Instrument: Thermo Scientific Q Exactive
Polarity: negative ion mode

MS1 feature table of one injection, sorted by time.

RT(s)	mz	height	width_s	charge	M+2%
995	330.902	1.4e5	30	-	-
995	78.981	8.1e4	5	-	-
995	130.135	5.3e4	5	-	-
995	274.880	5.2e4	37	-	-
996	234.914	3.6e5	36	-	-
996	192.911	1.4e5	39	-	-
996	352.850	9.4e4	32	-	-
996	155.063	4.7e4	15	-	-
996	235.913	3.7e4	32	-	-
996	252.924	3.6e5	39	-	-
997	95.976	8.6e4	38	-	-
997	294.906	4.9e4	47	-	-
997	176.944	4.4e4	37	-	-
997	278.921	3.7e4	40	-	-
998	96.939	2.5e5	5	-	-
998	86.000	2.2e5	107	-	-
998	94.951	1.2e5	4	-	-
998	140.963	6.2e4	4	-	-
998	154.940	5.1e4	4	-	-
998	273.883	1.6e5	32	-	-
998	270.889	4.3e4	33	-	-
998	88.998	4.0e4	4	-	-
999	312.891	1.2e5	35	-	-
999	92.025	4.7e4	8	-	-
999	372.971	4.0e4	26	-	-
1000	95.011	1.1e5	7	-	-
1000	196.903	6.9e4	23	-	-
1000	78.982	6.8e4	5	-	-
1000	96.985	6.4e4	13	-	-
1000	78.937	5.5e4	5	-	-
1000	141.071	5.4e4	5	-	-
1000	130.135	4.8e4	5	-	-
1001	167.983	5.4e4	53	-	-
1001	196.904	4.6e4	20	-	-
1001	97.000	2.3e5	11	-	-
1001	350.861	1.1e5	30	1	-
1001	155.065	5.7e4	5	-	-
1002	78.936	7.5e4	10	-	-
1002	154.940	5.1e4	7	-	-
1002	96.939	2.2e5	4	-	-
1002	94.951	1.2e5	4	-	-
1002	140.964	6.0e4	4	-	-
1002	130.040	5.2e4	5	-	-
1003	157.976	3.8e4	8	-	-
1004	95.010	1.3e5	9	-	-
1004	96.985	6.4e4	2	-	-
1004	141.070	6.3e4	9	-	-
1004	155.063	5.4e4	10	-	-
1004	156.998	1.5e5	25	-	-
1004	157.053	7.7e4	3	-	-
1004	155.064	5.6e4	18	-	-
1004	352.862	3.8e4	8	-	-
1004	168.981	3.7e4	46	-	-
1005	96.939	1.9e5	4	-	-
1005	94.951	1.1e5	7	-	-
1005	156.927	9.4e4	4	-	-
1005	313.931	9.0e4	4	-	-
1005	278.001	7.5e4	6	-	-
1005	140.963	5.3e4	7	-	-
1005	95.980	3.9e5	203	-	-
1006	121.014	6.8e4	51	-	-
1007	146.966	3.3e5	5	-	-
1007	116.035	6.3e4	4	-	-
1008	97.000	1.8e5	7	-	-
1008	78.937	6.3e4	11	-	-
1008	78.981	5.9e4	7	-	-
1008	96.939	2.1e5	10	-	-
1008	96.985	7.0e4	15	-	-
1008	140.964	6.4e4	5	-	-
1009	271.999	7.9e4	35	-	-
1010	162.940	2.6e5	12	-	-
1010	95.010	1.2e5	4	-	-
1010	150.002	7.8e4	330	-	-
1010	365.052	6.8e4	31	-	-
1010	161.944	6.9e4	10	-	-
1010	89.051	4.1e4	22	-	-
1011	96.977	2.7e5	189	-	-
1011	156.001	2.3e5	205	-	-
1011	270.003	2.2e5	37	-	-
1011	78.981	6.4e4	12	-	-
1012	232.902	1.6e5	15	-	-
1012	180.041	4.2e4	199	-	-
1012	157.013	4.0e4	7	-	-
1013	95.986	7.3e4	7	-	-
1013	150.947	4.6e4	9	-	-
1013	428.857	3.7e4	10	-	-
1013	160.949	3.7e5	10	-	-
1013	116.960	2.6e5	11	-	-
1013	292.924	1.8e5	9	-	-
1013	130.061	1.6e5	238	-	-
1013	330.880	1.4e5	12	-	-
1013	196.926	1.4e5	9	-	-
1013	296.882	1.0e5	8	-	-
1013	155.066	8.3e4	9	-	-
1013	139.976	7.8e4	11	-	-
1013	336.818	5.3e4	6	-	-
1013	134.926	5.3e4	10	-	-
1013	72.969	4.8e4	8	-	-
1013	292.828	4.8e4	7	-	-
1013	117.955	4.7e4	10	-	-
1013	330.956	4.1e4	8	-	-
1013	210.882	4.0e4	7	-	-
1014	156.927	3.6e5	4	-	-
1014	252.893	2.6e5	7	-	-
1014	212.957	2.3e5	9	-	-
1014	230.913	1.4e5	8	-	-
1014	95.010	1.3e5	7	-	-
1014	290.935	1.2e5	9	-	-
1014	238.859	1.2e5	7	-	-
1014	334.838	9.6e4	7	-	-
1014	216.994	7.4e4	12	-	-
1014	298.862	4.5e4	7	-	-
1014	214.955	4.3e4	7	-	-
1014	270.849	3.8e4	7	-	-
1014	141.070	3.2e5	3	-	-
1014	116.978	8.9e4	11	-	-
1014	296.901	7.0e4	7	-	-
1014	270.935	6.6e4	13	-	-
1015	294.903	3.0e5	14	-	-
1015	256.947	1.9e5	9	-	-
1015	412.883	5.0e4	7	-	-
1015	154.941	4.9e4	7	-	-
1016	94.951	9.6e4	11	-	-
1016	92.025	5.2e4	6	-	-
1016	130.040	4.9e4	9	-	-
1016	148.051	4.6e4	5	-	-
1016	91.030	4.1e4	19	-	-
1016	276.854	1.2e5	6	-	-
1016	109.041	9.4e4	39	-	-
1016	320.844	5.4e4	6	-	-
1017	142.975	4.1e5	12	-	-
1017	318.864	2.2e5	8	-	-
1017	222.885	1.0e5	6	-	-
1017	320.862	7.1e4	4	-	-
1017	117.056	6.4e4	95	-	-
1017	132.946	5.6e4	12	-	-
1017	148.973	4.0e4	37	-	-
1017	270.906	3.8e4	4	-	-
1017	314.906	2.6e5	7	-	-
1017	216.928	2.2e5	8	-	-
1017	194.908	1.4e5	6	-	-
1017	238.917	1.3e5	6	-	-
1017	198.963	8.1e4	5	-	-
1017	282.888	5.4e4	5	-	-
1017	166.082	4.1e4	82	-	-
1017	336.894	3.7e4	4	-	-
1018	276.950	4.1e5	7	-	-
1018	260.880	3.4e5	5	-	-
1018	180.952	1.5e5	6	-	-
1018	198.981	1.1e5	9	-	-
1018	136.991	1.0e5	193	-	-
1018	143.970	9.5e4	11	-	-
1018	342.825	9.4e4	6	-	-
1018	304.889	8.2e4	5	-	-
1018	206.911	6.7e4	5	-	-
1018	374.927	5.0e4	6	-	-
1018	402.847	4.3e4	5	-	-
1018	316.904	3.9e4	5	-	-
1018	266.914	3.8e4	4	-	-
1019	240.973	2.4e5	9	-	-
1019	214.940	1.8e5	7	-	-
1019	280.908	1.5e5	7	-	-
1019	396.909	1.3e5	7	-	-
1019	362.912	1.3e5	6	-	-
1019	141.041	9.4e4	3	-	-
1019	254.961	8.7e4	10	-	-
1019	366.844	8.1e4	4	-	-
1019	240.890	8.1e4	4	-	-
1019	304.870	7.7e4	5	-	-
1019	416.842	7.5e4	9	-	-
1019	358.857	6.7e4	6	-	-
1019	336.888	5.3e4	5	-	-
1019	364.891	5.2e4	3	-	-
1019	254.932	5.2e4	4	-	-
1019	246.904	3.8e4	3	-	-
1019	98.975	2.2e5	7	-	-
1019	140.997	1.9e5	4	-	-
1019	326.852	1.8e5	5	-	-
1019	274.961	1.5e5	9	-	-
1019	320.920	9.0e4	4	-	-
1019	386.873	8.6e4	6	-	-
1019	424.829	7.3e4	3	-	-
1019	116.035	6.3e4	13	-	-
1019	99.047	5.2e4	231	-	-
1019	378.886	5.1e4	6	-	-
1019	460.888	5.0e4	3	-	-
1019	180.038	4.4e4	59	-	-
1019	238.876	3.7e4	5	-	-
1020	384.894	3.8e5	5	-	-
1020	134.973	2.5e5	10	-	-
1020	342.883	2.5e5	5	-	-
1020	264.934	1.5e5	6	-	-
1020	400.867	1.5e5	7	-	-
1020	350.870	1.2e5	6	-	-
1020	358.953	1.1e5	10	-	-
1020	478.912	9.4e4	5	-	-
1020	288.896	8.7e4	6	-	-
1020	338.969	8.1e4	6	-	-
1020	322.893	7.3e4	5	-	-
1020	296.958	7.3e4	6	-	-
1020	386.892	5.9e4	3	-	-
1020	94.030	5.9e4	322	-	-
1020	140.980	4.6e4	8	-	-
1020	224.978	3.9e4	5	-	-
1020	310.878	2.8e5	6	-	-
1020	482.928	2.3e5	7	-	-
1020	256.921	1.4e5	6	-	-
1020	424.886	1.4e5	6	-	-
1020	296.943	1.2e5	7	-	-
1020	155.065	1.0e5	9	-	-
1020	260.937	1.0e5	5	-	-
1020	164.978	8.0e4	8	-	-
1020	272.922	7.3e4	8	-	-
1020	444.915	7.0e4	4	-	-
1020	468.876	6.8e4	5	-	-
1020	248.940	6.6e4	6	-	-
1020	80.012	6.5e4	5	-	-
1020	322.976	5.4e4	4	-	-
1020	372.938	4.0e4	5	-	-
1021	336.971	3.6e5	9	-	-
1021	458.967	3.3e5	8	-	-
1021	400.925	3.1e5	6	-	-
1021	408.912	2.5e5	8	-	-
1021	466.896	2.3e5	7	-	-
1021	392.881	2.1e5	6	-	-
1021	346.938	1.8e5	8	-	-
1021	334.896	1.7e5	10	-	-
1021	198.966	1.5e5	10	-	-
1021	408.855	1.3e5	5	-	-
1021	416.899	1.2e5	10	-	-
1021	370.899	1.1e5	6	-	-
1021	482.871	9.6e4	10	-	-
1021	206.950	8.9e4	8	-	-
1021	442.935	4.2e5	8	-	-
1021	346.956	2.0e5	11	-	-
1021	548.899	1.5e5	9	-	-
1021	158.939	1.5e5	4	-	-
1021	454.881	8.4e4	4	-	-
1021	490.858	8.3e4	5	-	-
1021	99.926	6.4e4	6	-	-
1021	260.998	6.0e4	7	-	-
1022	418.974	2.7e5	10	-	-
1022	222.913	2.6e5	4	-	-
1022	180.931	1.9e5	5	-	-
1022	194.906	1.8e5	3	-	-
1022	428.941	1.1e5	9	-	-
1022	246.857	1.1e5	4	-	-
1022	572.861	8.0e4	3	-	-
1022	588.892	7.1e4	3	-	-
1022	82.003	6.6e4	6	-	-
1022	280.991	5.8e4	3	-	-
1022	145.098	5.6e4	35	-	-
1022	244.963	3.4e5	12	-	-
1022	99.038	2.9e5	4	-	-
1022	131.083	2.7e5	13	-	-
1022	268.924	2.3e5	6	-	-
1022	181.087	2.3e5	5	-	-
1022	564.931	1.4e5	8	-	-
1022	498.902	1.1e5	6	-	-
1022	304.946	1.1e5	6	-	-
1022	177.983	9.8e4	11	-	-
1022	526.917	7.0e4	5	-	-
1022	460.965	6.4e4	5	-	-
1022	95.025	6.3e4	7	-	-
1023	144.975	3.8e5	12	-	-
1023	380.935	3.4e5	11	-	-
1023	376.907	3.2e5	12	-	-
1023	240.947	2.3e5	12	-	-
1023	490.915	2.0e5	8	-	-
1023	462.938	1.9e5	10	-	-
1023	320.914	1.5e5	8	-	-
1023	452.902	1.5e5	6	-	-
1023	534.905	1.2e5	4	-	-
1023	306.919	1.1e5	6	-	-
1023	402.917	1.0e5	8	-	-
1023	356.964	9.3e4	6	-	-
1023	82.030	8.9e4	203	-	-
1023	117.929	8.4e4	8	-	-
1023	646.935	8.1e4	7	-	-
1023	182.989	8.0e4	7	-	-
1023	506.889	7.7e4	7	-	-
1023	329.175	6.9e4	4	-	-
1023	345.954	6.2e4	5	-	-
1024	101.981	2.8e5	5	-	-
1024	436.928	1.9e5	10	-	-
1024	500.977	1.6e5	11	-	-
1024	280.985	1.6e5	9	-	-
1024	484.919	1.1e5	5	-	-
1024	712.906	1.0e5	6	-	-
1024	444.934	9.3e4	5	-	-
1024	176.044	8.1e4	10	-	-
1024	498.845	6.5e4	4	-	-
1024	137.024	6.4e4	100	-	-
1024	287.977	2.4e5	15	-	-
1024	572.918	2.2e5	6	-	-
1024	556.887	1.5e5	10	-	-
1024	474.884	1.5e5	8	-	-
1024	510.962	1.3e5	4	-	-
1024	93.046	8.2e4	5	-	-
1024	203.033	7.8e4	5	-	-
1025	524.938	3.7e5	10	-	-
1025	232.979	2.5e5	7	-	-
1025	279.990	1.6e5	11	-	-
1025	173.957	1.3e5	5	-	-
1025	232.925	1.0e5	7	-	-
1025	330.964	2.4e5	11	-	-
1025	510.943	1.9e5	8	-	-
1025	638.890	1.8e5	6	-	-
1025	354.925	1.3e5	10	-	-
1025	388.922	1.2e5	8	-	-
1025	616.908	1.2e5	4	-	-
1025	540.970	1.2e5	7	-	-
1025	486.982	1.0e5	12	-	-
1025	235.953	9.2e4	5	-	-
1025	403.996	6.3e4	4	-	-
1025	272.958	4.4e4	5	-	-
1026	180.931	3.1e5	35	-	-
1026	98.975	3.0e5	12	-	-
1026	246.858	1.7e5	16	-	-
1026	205.974	1.6e5	10	-	-
1026	450.951	8.8e4	4	-	-
1026	322.995	2.9e5	15	-	-
1026	592.947	2.4e5	7	-	-
1026	518.931	2.0e5	8	-	-
1026	600.934	1.9e5	5	-	-
1026	232.965	1.7e5	14	-	-
1026	630.903	1.5e5	7	-	-
1026	564.874	1.3e5	8	-	-
1026	248.961	1.2e5	11	-	-
1026	802.896	1.2e5	8	-	-
1026	470.925	1.1e5	3	-	-
1026	554.016	8.0e4	3	-	-
1026	97.000	6.5e4	4	-	-
1026	155.947	4.4e4	4	-	-
1027	540.913	3.5e5	11	-	-
1027	458.910	2.8e5	11	-	-
1027	654.922	2.1e5	11	-	-
1027	248.985	2.0e5	8	-	-
1027	575.988	1.7e5	5	-	-
1027	280.969	1.6e5	11	-	-
1027	646.877	1.6e5	8	-	-
1027	736.925	1.4e5	10	-	-
1027	454.945	1.3e5	4	-	-
1027	536.919	9.5e4	8	-	-
1027	370.981	8.6e4	3	-	-
1028	696.932	3.8e5	12	-	-
1028	304.940	3.4e5	20	-	-
1028	674.951	3.0e5	12	-	-
1028	141.033	2.7e5	11	-	-
1028	493.985	2.5e5	18	-	-
1028	580.906	2.0e5	10	-	-
1028	673.974	1.7e5	3	-	-
1028	428.959	1.6e5	10	-	-
1028	544.937	1.0e5	5	-	-
1028	369.972	9.8e4	3	-	-
1028	412.967	2.7e5	20	-	-
1028	166.994	2.5e5	19	-	-
1028	362.988	2.3e5	10	-	-
1028	263.148	2.1e5	6	-	-
1028	247.105	1.7e5	11	-	-
1028	728.881	1.4e5	9	-	-
1028	818.927	1.4e5	5	-	-
1028	156.005	1.3e5	4	-	-
1029	245.997	1.8e5	8	-	-
1029	329.980	1.7e5	14	-	-
1029	496.949	1.1e5	6	-	-
1029	140.009	9.3e4	4	-	-
1030	778.935	3.0e5	12	-	-
1030	345.222	2.0e5	6	-	-
1030	483.937	1.6e5	7	-	-
1030	677.464	1.6e5	4	-	-
1030	650.989	1.5e5	6	-	-
1030	578.952	1.5e5	6	-	-
1030	369.980	3.8e5	24	-	-
1030	533.986	3.2e5	7	-	-
1030	569.934	3.0e5	7	-	-
1030	606.999	2.4e5	12	-	-
1030	528.932	1.9e5	10	-	-
1030	443.996	1.6e5	15	-	-
1030	533.977	7.8e4	10	-	-
1031	120.017	2.9e5	15	-	-
1031	422.968	2.1e5	12	-	-
1031	138.988	1.8e5	9	-	-
1032	614.958	2.2e5	6	-	-
1032	227.005	1.8e5	12	-	-
1032	203.033	1.2e5	9	-	-
1032	292.003	1.1e5	8	-	-
1032	475.950	3.5e5	13	-	-
1032	688.945	2.7e5	12	-	-
1032	705.986	2.6e5	22	-	-
1032	495.946	2.4e5	10	-	-
1032	517.955	2.1e5	15	-	-
1032	652.438	1.4e5	7	-	-
1032	590.942	1.4e5	8	-	-
1032	451.975	1.2e5	10	-	-
1033	712.964	4.0e5	11	-	-
1033	322.001	3.5e5	15	-	-
1033	183.013	3.1e5	29	-	-
1033	411.983	2.7e5	15	-	-
1033	746.987	1.8e5	6	-	-
